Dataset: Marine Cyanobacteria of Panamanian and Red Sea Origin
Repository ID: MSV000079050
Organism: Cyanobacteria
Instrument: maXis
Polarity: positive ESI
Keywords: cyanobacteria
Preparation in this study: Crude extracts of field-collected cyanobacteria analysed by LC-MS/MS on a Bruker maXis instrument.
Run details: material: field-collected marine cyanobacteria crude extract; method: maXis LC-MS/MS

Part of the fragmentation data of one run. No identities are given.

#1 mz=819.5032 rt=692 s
**strong [>10%]** 486.3535	487.3629	517.2775	543.2927	819.5016
**weak [<10%]** 135.1190	185.0391	338.3349	360.2587	413.2762	427.2852	428.2886	431.3557	481.3929	481.4557	485.3621	518.2800	539.2830	578.5234	816.6417	817.5155	817.6668

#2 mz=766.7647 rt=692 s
**strong [>10%]** 321.3148	338.3420	339.3439	375.3990	393.4079	394.4131	411.4172	427.2797	429.4317	500.3966	764.6395
**weak [<10%]** 109.0993	149.1333	303.3044	322.3207	412.4232	427.3548	430.4387	432.3457	482.3826	501.3993	763.4572

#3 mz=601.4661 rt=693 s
**strong [>10%]** 599.4109	601.4647
**weak [<10%]** 49.9539	133.1001	137.1364	165.1355	175.1363	177.1646	185.1301	190.1216	248.1309	260.0884	285.2204	296.2169	320.2560	382.2251	425.2604	586.4495	598.4331	598.4621	599.3583	599.5134

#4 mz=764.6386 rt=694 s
**strong [>10%]** 137.1303	236.1509	265.1101	321.3116	338.3419	339.3449	375.3957	393.4077	411.4193	427.2769	429.4324	482.3856	500.3943	501.3949	761.4834	761.6788	762.5060	762.6187	762.6737	764.6358
**weak [<10%]** 111.1172	428.2861

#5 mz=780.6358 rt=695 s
**strong [>10%]** 252.1438	498.3781	516.3901	517.3943	780.6335
**weak [<10%]** 105.0715	118.0865	178.1086	253.1468	312.3174	413.2730	436.3746	437.3796	454.3964	499.3797	500.3872	518.3907	777.5193	777.6129	777.6682	778.5289	778.6564

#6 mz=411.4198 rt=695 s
**strong [>10%]** 312.3249	313.3283
**weak [<10%]** 109.0990	121.0989	123.1186	126.1335	137.1349	151.0676	153.1599	165.1583	175.1464	179.1729	199.1499	229.1572	254.0142	260.1750	287.1280	314.3365	375.3953	393.3516	393.4120	411.4242

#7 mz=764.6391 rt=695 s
**strong [>10%]** 236.1507	338.3426	339.3445	406.3260	411.4203	429.4269	482.3896	500.3950	501.3984	761.5945	761.6779	762.5552	762.6133	762.6754	764.6414
**weak [<10%]** 295.1226	323.1162	393.4098	422.3167	451.4087	483.3926	760.5712

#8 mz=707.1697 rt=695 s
**strong [>10%]** 236.1498	454.3518	456.3677	472.3635	473.3663	474.3798	475.3799	707.1682
**weak [<10%]** 144.1020	162.1113	200.1248	223.0645	225.0410	237.1523	352.2869	371.1033	373.0986	412.3765	425.3835	455.3502	457.3689	704.4464

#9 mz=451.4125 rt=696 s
**strong [>10%]** 448.3636	449.3932	451.4106
**weak [<10%]** 109.1038	155.1049	179.1084	196.1264	197.1178	210.1252	212.0830	309.3075	413.2607	431.2956	435.2132	449.2970	449.3397

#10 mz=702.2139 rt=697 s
**strong [>10%]** 223.0643	224.0659	225.0447	267.0000	281.0519	285.0091	286.0060	297.0843	299.0625	355.0698	357.0717	359.0300	371.1013	372.1018	373.0981	429.0876	430.0877	445.1201	446.1188	698.5990	699.6007	700.6019

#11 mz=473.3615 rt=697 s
**strong [>10%]** 145.0999	473.3574
**weak [<10%]** 123.1214	153.0911	159.0801	165.0915	167.0708	189.1251	195.0993	435.2910	470.3125	470.3899	471.3430

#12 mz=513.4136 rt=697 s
**strong [>10%]** 511.3596	513.4138
**weak [<10%]** 111.0751	123.1165	137.1412	161.0966	185.0952	207.2166	239.1815	255.2361	256.2374	257.2461	277.1107	330.2379	345.1977	359.0938	475.4560	493.4687	510.3737	510.4968	511.2355	511.4652

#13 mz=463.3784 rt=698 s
**strong [>10%]** 139.0750	445.3664	463.3784
**weak [<10%]** 121.0979	127.0786	151.0731	163.0727	173.0959	177.0877	179.1850	207.0363	225.0435	281.0543	285.0159	299.0611	319.2955	341.2994	347.3367	417.3741	446.3686	447.3882	461.3579

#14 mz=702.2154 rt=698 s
**strong [>10%]** 223.0632	225.0427	266.9987	281.0525	285.0085	297.0829	299.0612	355.0689	356.0729	357.0674	359.0284	371.1014	372.1023	373.0990	374.1044	429.0900	430.0846	445.1220	446.1212	447.1184	698.5932	699.5932

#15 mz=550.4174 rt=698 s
**strong [>10%]** 119.0853	121.0996	133.1008	145.1018	146.1079	151.0751	151.1140	157.1024	159.1192	169.1028	209.1334	211.1460	223.1460	253.1942	321.2252	417.3783	444.3784	458.3541	507.3996	523.4286	547.4965	550.4152

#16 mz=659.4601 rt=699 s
**strong [>10%]** 223.1431	269.1553	487.3173	547.3363	600.4375	656.6186	657.3039	657.3511	657.5266	659.4559
**weak [<10%]** 136.1227	193.0884	216.9210	292.1136	313.0855	339.1202	357.2530	381.1296	381.2731	382.1286	418.2792	656.5063

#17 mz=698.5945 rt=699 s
**strong [>10%]** 149.0453	193.0156	223.0633	236.1493	266.9986	281.0506	285.0076	297.0809	299.0603	355.0688	359.0275	371.1015	372.1060	429.0878	445.1213	446.1210	446.3492	460.3592	474.3750	695.1146	696.1147	698.5916

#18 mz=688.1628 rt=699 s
**strong [>10%]** 147.0677	223.0645	225.0417	281.0514	285.0110	299.0626	355.0666	356.0721	359.0258	371.0978	372.1021	400.9849	429.0865	430.0883	431.0845	445.1157	446.1201	505.0829	653.1246	654.1244	684.5730	685.5775

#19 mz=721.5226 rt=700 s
**strong [>10%]** 236.1505	380.3130	488.3883	721.5228
**weak [<10%]** 112.0750	126.8360	231.1483	338.3280	379.2203	411.3590	456.3705	460.3607	474.3792	491.3398	500.3902	517.3481	551.4995	638.3101	663.4915	717.5505	718.4782	719.4802

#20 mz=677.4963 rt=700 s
**strong [>10%]** 279.0880	338.3412	677.4959
**weak [<10%]** 199.0968	217.0859	219.0604	233.0779	235.0929	251.0878	252.1320	261.0862	297.0957	339.3504	505.2825	542.3745	617.4031	618.4117	619.4119	646.2692	674.4572	674.5609	675.4572

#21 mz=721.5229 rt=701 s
**strong [>10%]** 203.0002	474.3755	488.3927	721.5213
**weak [<10%]** 236.1480	263.2382	277.1555	333.2137	380.3071	381.3150	423.3551	456.3626	460.3726	465.3942	466.3171	472.3530	619.2927	663.5018	664.4963	718.4443	719.4779	719.5845

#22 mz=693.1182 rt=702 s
**strong [>10%]** 693.1177
**weak [<10%]** 164.0930	193.0136	208.0378	223.0665	225.0557	226.0401	236.1508	375.0892	401.3358	462.9575	474.3762	490.0609	507.0873	508.0909	640.0728	654.1375	657.1081	689.5343	690.5256	691.4575	691.5289

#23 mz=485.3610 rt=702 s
**strong [>10%]** 208.0574	441.2942	442.3047	482.4749	483.3497	483.4756	485.3608
**weak [<10%]** 131.0855	189.1760	231.2089	263.0783	311.2940	375.2213	383.3372	443.3049	464.4422	482.3966

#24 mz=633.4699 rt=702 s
**strong [>10%]** 633.4686
**weak [<10%]** 119.0853	171.0651	177.0878	179.1105	192.1161	223.0944	230.1113	279.1483	295.1434	325.2108	397.2728	399.2270	413.2740	464.3094	561.2960	576.3099	577.4515	630.4589	630.5421	631.4193	631.4564

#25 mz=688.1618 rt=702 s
**strong [>10%]** 207.0330	223.0643	225.0449	236.1482	299.0619	355.0701	356.0719	357.0612	359.0280	371.1013	372.0978	373.0977	429.0873	430.0911	445.1223	446.3439	447.1167	505.0843	653.1260	654.1257	684.5803	685.5887

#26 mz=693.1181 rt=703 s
**strong [>10%]** 129.1011	690.5104	690.6259	691.4571	693.1144
**weak [<10%]** 135.1175	161.1221	164.0985	193.0138	223.0654	231.1360	283.2668	284.0526	304.2770	352.2952	383.3493	433.0882	458.3907	474.3737	689.5245	690.3582	691.5985

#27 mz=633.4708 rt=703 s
**strong [>10%]** 561.2859	633.4684
**weak [<10%]** 118.0910	125.1326	135.0790	142.0568	155.0658	177.0575	234.1755	295.2762	353.1999	377.2277	421.2161	434.2437	463.3159	463.3962	562.2875	575.2949	577.4592	630.4728	631.4186	631.5242

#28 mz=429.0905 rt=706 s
**strong [>10%]** 93.0767	105.0690	107.0821	147.1183	149.1290	157.1066	159.1174	163.1133	171.1179	175.1104	187.1514	226.1817	252.1884	253.1864	260.8039	410.3991	411.3682	426.3612	426.4047	427.3618	427.4048	429.0862

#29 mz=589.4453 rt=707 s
**strong [>10%]** 503.2430	549.2853	589.4442
**weak [<10%]** 156.0745	171.0596	177.0866	186.0851	353.2260	364.1815	382.2636	420.2298	421.2320	463.3037	480.2605	493.2655	504.2465	521.2699	550.2770	586.4574	586.5458	587.2958	587.4199

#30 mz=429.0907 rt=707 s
**strong [>10%]** 83.9232	95.0853	121.1007	145.1004	147.0643	147.1157	167.9923	175.1158	176.1442	201.1661	203.0962	223.1127	227.0722	359.0492	411.3615	415.2455	426.2863	426.3591	426.4091	427.3034	427.3821	429.0896

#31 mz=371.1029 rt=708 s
**strong [>10%]** 266.9983	268.9797	269.9792	281.0492	285.0094	286.0091	287.0070	299.0636	355.0695	356.0716	357.0677	371.1021
**weak [<10%]** 149.0454	223.0638	260.0276	267.9993	270.9694	282.0499	283.0356	303.0152	358.0693	369.3109

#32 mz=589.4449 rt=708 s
**strong [>10%]** 503.2426	589.4429
**weak [<10%]** 156.0748	177.0892	178.0923	186.0861	195.0569	199.0935	310.3102	313.2769	377.1870	406.2137	420.2240	421.2399	463.3088	477.2046	501.2178	504.2477	521.2919	549.2871	565.2790	587.4166

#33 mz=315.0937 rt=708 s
**strong [>10%]** 207.0330	208.0342	209.0110	223.0642	224.0639	225.0438	227.0353	265.0208	281.0530	283.0279	299.0620	300.0611
**weak [<10%]** 190.9952	226.0456	228.0243	248.9854	266.9981	282.0546	284.0226	297.0855	298.9168	301.0570

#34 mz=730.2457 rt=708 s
**strong [>10%]** 148.0605	236.1522	237.1522	252.1443	302.2307	429.0849	456.3637	470.3487	470.3777	472.3655	475.3779	488.3567	488.3955	489.3640	489.3805	490.3734	491.3762	585.4884	726.6201	727.6222	728.6039	730.2441

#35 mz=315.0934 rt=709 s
**strong [>10%]** 207.0323	223.0633	224.0644	225.0449	226.0442	281.0522	299.0621	300.0646
**weak [<10%]** 206.8932	208.0335	209.0099	227.0358	229.0063	229.0269	248.9849	265.0196	266.9991	282.0542	283.0377	284.0342	285.0249	297.0811

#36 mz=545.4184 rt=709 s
**strong [>10%]** 545.4187
**weak [<10%]** 98.0378	118.9290	125.0883	133.1053	142.0581	149.1315	195.1242	269.1143	322.2489	356.2403	357.2415	419.2796	420.2836	458.3452	497.4942	525.4062	542.4230	542.4983	543.3796	543.4249	543.4849

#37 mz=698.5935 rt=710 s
**strong [>10%]** 223.0640	225.0430	267.0000	281.0495	285.0105	297.0834	299.0639	341.0200	355.0712	359.0279	371.1021	372.1018	429.0889	445.1208	446.1219	474.3776	698.5936
**weak [<10%]** 149.0452	167.0570	207.0329	236.1466	356.0697

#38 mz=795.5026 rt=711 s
**strong [>10%]** 381.3356	441.2883	493.2777	793.5293	795.5001
**weak [<10%]** 146.1184	166.1209	170.0789	235.2084	354.1791	377.3023	494.2764	508.3623	512.1003	543.2858	545.3057	723.5012	791.5189	791.6091	792.5298	792.7684	793.6818

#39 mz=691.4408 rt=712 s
**strong [>10%]** 205.0855	233.0827	251.0907	631.4203	691.4404
**weak [<10%]** 164.0885	207.0990	223.0916	252.0949	269.0998	307.1551	325.1664	364.3624	407.1634	519.2873	520.2982	579.3134	580.3244	632.4227	633.4303	688.4826	689.4755

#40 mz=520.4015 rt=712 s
**strong [>10%]** 250.1438	251.1489	278.1389	296.1490	397.2957	520.3984
**weak [<10%]** 121.1055	139.0786	151.0385	151.1116	163.0770	172.1315	187.1625	191.1050	192.1061	197.1303	219.1675	271.1537	272.1557	473.3778	517.3674	517.4393

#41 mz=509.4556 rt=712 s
**strong [>10%]** 151.1458	161.1382	489.4604	491.4423	492.4450	506.4843	507.3315	507.4313	507.4701	509.4570
**weak [<10%]** 109.0971	285.0780	291.6989	326.2762	338.3112	354.3076	391.4012	489.4124	494.4471	506.3600	506.4075	507.3627

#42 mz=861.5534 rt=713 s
**strong [>10%]** 415.1760	441.2984	442.3027	471.2394	527.3012
**weak [<10%]** 149.0608	163.1122	205.1233	416.1799	443.2993	472.2443	528.3059	563.2288	581.2411	637.2972	693.3632	694.3705	695.3683	731.4171	749.4219	750.4288	861.5564

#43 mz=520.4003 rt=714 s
**strong [>10%]** 191.1038	250.1450	251.1461	297.1558	517.3625	520.4001
**weak [<10%]** 119.0896	149.0961	177.0968	181.1042	190.1232	196.1933	208.1352	223.0654	230.2210	271.1535	278.1381	283.2591	296.1444	301.0562	397.2939	398.2872

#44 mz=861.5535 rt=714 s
**strong [>10%]** 163.1125	415.1758	441.2968	442.3019	471.2379	472.2416	527.3001	528.3022	693.3619	694.3685	749.4238
**weak [<10%]** 149.0595	315.1565	416.1776	443.3035	563.2256	619.2866	637.2983	675.3539	731.4095	750.4279	861.5538

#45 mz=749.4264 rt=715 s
**strong [>10%]** 163.1507	270.1493	380.3132	437.3699	454.3782	471.2505	472.3669	482.3784	488.3903	489.3967	490.3755	500.3945	501.3936	516.3903	517.3934	528.3074	572.5313	736.6063	745.4938	745.5733	747.5012	747.6460

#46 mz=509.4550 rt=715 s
**strong [>10%]** 156.1341	227.1853	229.0696	275.1606	301.2942	338.3079	465.3708	489.4249	491.4497	506.4673	507.1752	507.2983	507.3770	507.4403	509.4583
**weak [<10%]** 146.1165	160.1130	165.0951	441.2955	450.2230	492.4563	493.4421

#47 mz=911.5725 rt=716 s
**strong [>10%]** 607.2515	657.3500	911.5706
**weak [<10%]** 219.1746	259.1684	311.2565	401.2830	415.1714	435.3057	491.4042	495.2903	513.3095	548.4678	579.2531	636.2665	637.2967	658.3414	731.4207	749.5270	907.5677	909.5515	909.7237

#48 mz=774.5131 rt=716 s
**strong [>10%]** 249.1062	288.1596	306.1723	334.1647	516.3879	654.4717	714.4890	715.4960	772.4936	774.5123
**weak [<10%]** 207.0990	242.1520	244.1682	316.1503	333.1570	445.1215	498.3736	523.3455	602.3680	610.3795	662.3883	771.4912

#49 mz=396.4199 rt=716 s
**strong [>10%]** 396.4200
**weak [<10%]** 95.0868	109.1044	111.1139	130.1272	163.1552	181.1594	209.1852	223.2040	224.0257	228.2258	250.1651	335.3568	374.2150	377.3754	394.2117	394.3218

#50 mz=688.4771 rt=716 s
**strong [>10%]** 177.0910	187.0756	189.0909	205.0857	215.0676	223.0963	233.0799	251.0921	269.1013	325.1637	459.2711	519.2922	571.4005	575.3457	576.3517	628.4565	631.4173	684.5753	685.5781	686.4567	686.5435	688.4759

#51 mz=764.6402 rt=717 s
**strong [>10%]** 236.1514	252.1792	406.3294	482.3809	500.3972	501.3965	581.1000	761.5724	761.6731	762.6135	762.6768	764.6421
**weak [<10%]** 237.1526	273.1649	307.2437	336.2107	379.3455	417.2775	495.3535	498.3800	705.5388	760.5879

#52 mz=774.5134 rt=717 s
**strong [>10%]** 295.1165	334.1684	516.3894	714.4886	715.4940	772.5001	774.5118
**weak [<10%]** 236.1500	252.1390	270.1534	277.1068	286.1461	288.1638	306.1674	335.1665	371.0999	434.3617	498.3753	610.3842	662.3735	771.6273	772.6060

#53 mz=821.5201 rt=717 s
**strong [>10%]** 517.2744	519.2920	821.5170
**weak [<10%]** 119.1134	189.1021	313.2759	334.2580	352.2300	479.8431	520.2915	539.2890	543.2977	544.3024	545.3112	638.4962	679.1663	707.3830	803.5012	818.5568	819.5371	819.6053	819.7323

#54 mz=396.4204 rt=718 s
**strong [>10%]** 396.4205
**weak [<10%]** 95.0859	109.1052	121.0956	123.0812	134.9166	149.1286	186.1789	284.2980	290.2946	359.2256	359.3664	365.7078	393.1977	394.2200	394.3344

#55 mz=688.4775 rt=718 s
**strong [>10%]** 187.0746	189.0910	205.0882	215.0722	223.0967	233.0810	251.0925	269.1006	270.1052	308.1506	325.1659	459.2688	516.3252	519.2919	631.4158	632.4236	685.5756	686.4600	688.4744
**weak [<10%]** 159.0816	252.0961	629.4600

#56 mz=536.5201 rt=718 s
**strong [>10%]** 282.2738	536.5192
**weak [<10%]** 97.1007	105.0718	123.1165	131.0876	151.1112	174.1374	180.1446	183.1157	195.1227	212.1496	288.0118	345.2589	441.2836	443.3636	477.3858	517.4492	533.3598	533.4755	534.3359	534.4995

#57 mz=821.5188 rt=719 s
**strong [>10%]** 519.2919	821.5195
**weak [<10%]** 109.1011	133.1042	161.1398	257.1846	262.1969	327.2398	335.2636	339.2859	441.2923	517.2770	518.2787	520.2941	543.2905	544.3010	545.3098	638.4894	817.5506	818.5690	819.5154	819.6337

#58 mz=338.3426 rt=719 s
**strong [>10%]** 256.2657	338.3423
**weak [<10%]** 149.0458	198.1848

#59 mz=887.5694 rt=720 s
**strong [>10%]** 455.3112	459.2148	519.2383	520.2442	531.2358	533.2602	547.2679	548.2734	549.2511	591.2642	592.2679	593.2737	594.2753	607.2877	608.2694	609.2709	610.2736	870.5676	871.5692	872.5784	885.5782	887.5707

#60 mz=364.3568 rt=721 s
**strong [>10%]** 199.9671	284.2956	285.2984	362.3412	364.3570
**weak [<10%]** 98.0586	102.0905	125.0951	130.1226	137.0598	156.1383	165.9818	170.1525	292.0596	305.0692	362.2375	362.2990
